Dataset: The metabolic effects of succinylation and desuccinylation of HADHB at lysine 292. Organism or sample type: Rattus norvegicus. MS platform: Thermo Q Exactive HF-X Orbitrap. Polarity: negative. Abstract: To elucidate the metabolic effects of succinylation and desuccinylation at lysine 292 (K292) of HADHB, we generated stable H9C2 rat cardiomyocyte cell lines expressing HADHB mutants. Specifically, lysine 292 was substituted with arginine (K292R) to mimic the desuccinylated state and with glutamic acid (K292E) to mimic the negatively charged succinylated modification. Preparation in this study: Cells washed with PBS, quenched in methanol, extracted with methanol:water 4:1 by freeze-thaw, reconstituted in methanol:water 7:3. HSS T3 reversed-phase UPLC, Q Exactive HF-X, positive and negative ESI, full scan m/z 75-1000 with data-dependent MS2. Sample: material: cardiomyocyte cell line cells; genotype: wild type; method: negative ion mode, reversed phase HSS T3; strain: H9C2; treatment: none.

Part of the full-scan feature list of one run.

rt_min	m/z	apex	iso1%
6.93	299.260	8.3e5	-
6.93	93.260	8.3e5	-
6.93	230.986	8.0e5	-
6.93	473.317	7.6e5	-
6.93	536.258	7.5e5	-
6.93	77.823	6.9e5	-
6.93	77.825	5.1e5	-
6.93	85.028	5.0e5	-
6.94	343.169	5.3e6	21
6.94	438.298	4.8e6	-
6.94	379.315	2.8e6	-
6.94	357.012	2.7e6	-
6.94	409.022	2.7e6	20
6.94	325.311	1.4e6	-
6.94	817.577	7.1e5	-
6.94	768.552	6.6e5	-
6.95	409.312	6.1e6	33
6.95	433.064	4.5e6	38
6.95	343.206	2.0e6	-
6.95	325.238	1.6e6	-
6.95	283.110	1.2e6	-
6.95	333.170	9.8e5	-
6.95	698.516	6.7e5	-
6.95	283.190	6.3e5	-
6.97	371.064	2.8e6	-
6.97	251.059	2.0e6	-
6.97	230.154	1.9e6	-
6.97	332.164	1.8e6	-
6.97	307.121	1.7e6	31
6.97	331.099	1.2e6	-
6.97	795.523	1.2e6	-
6.97	357.077	9.1e5	-
6.97	351.184	8.0e5	-
6.97	126.060	5.1e5	-
6.98	330.264	5.4e6	21
6.98	306.221	3.3e6	-
6.98	132.899	3.3e6	-
6.98	790.549	1.7e6	-
6.98	759.517	1.2e6	-
6.98	337.132	1.1e6	-
6.98	796.523	1.0e6	-
6.98	549.365	9.8e5	-
6.98	308.219	9.4e5	-
6.98	482.262	8.1e5	-
6.98	377.174	7.5e5	-
6.98	278.148	7.1e5	-
6.98	136.050	6.7e5	-
6.98	455.240	6.5e5	-
6.98	239.077	6.3e5	-
6.98	334.205	6.2e5	-
6.98	89.027	6.1e5	-
6.98	100.003	6.0e5	-
6.99	300.199	6.1e6	17
6.99	771.523	2.2e6	-
6.99	413.364	1.0e6	-
6.99	333.219	8.4e5	-
6.99	243.009	8.2e5	-
6.99	136.963	7.7e5	-
6.99	321.243	7.7e5	-
6.99	411.151	7.3e5	-
6.99	307.158	7.1e5	-
6.99	343.227	6.3e5	-
7.00	148.992	2.6e6	-
7.00	211.170	1.8e6	-
7.00	251.111	9.0e5	-
7.00	412.225	6.4e5	-
7.02	137.891	2.1e6	-
7.02	432.277	1.3e6	-
7.02	423.195	9.3e5	-
7.02	136.862	5.9e5	-
7.02	157.013	5.3e5	-
7.03	344.978	2.9e6	-
7.03	329.268	1.5e6	-
7.03	174.014	1.5e6	-
7.03	528.269	9.0e5	-
7.03	305.177	8.3e5	-
7.03	512.308	6.9e5	-
7.03	122.975	5.8e5	-
7.03	339.253	5.7e5	-
7.03	291.198	5.1e5	-
7.04	87.008	5.5e6	-
7.04	283.137	5.5e6	21
7.04	96.959	4.0e6	-
7.04	243.195	3.2e6	18
7.04	115.003	1.7e6	-
7.04	107.984	1.3e6	-
7.04	294.981	7.0e5	-
7.04	147.029	6.9e5	-
7.04	451.275	6.5e5	-
7.04	84.990	6.1e5	-
7.04	79.956	6.1e5	-
7.04	727.543	5.6e5	-
7.04	85.003	5.6e5	-
7.05	167.037	7.1e6	-
7.05	205.159	5.0e6	13
7.05	225.061	4.8e6	-
7.05	244.984	4.6e6	-
7.05	771.512	2.8e6	-
7.05	449.266	2.7e6	-
7.05	482.305	2.4e6	-
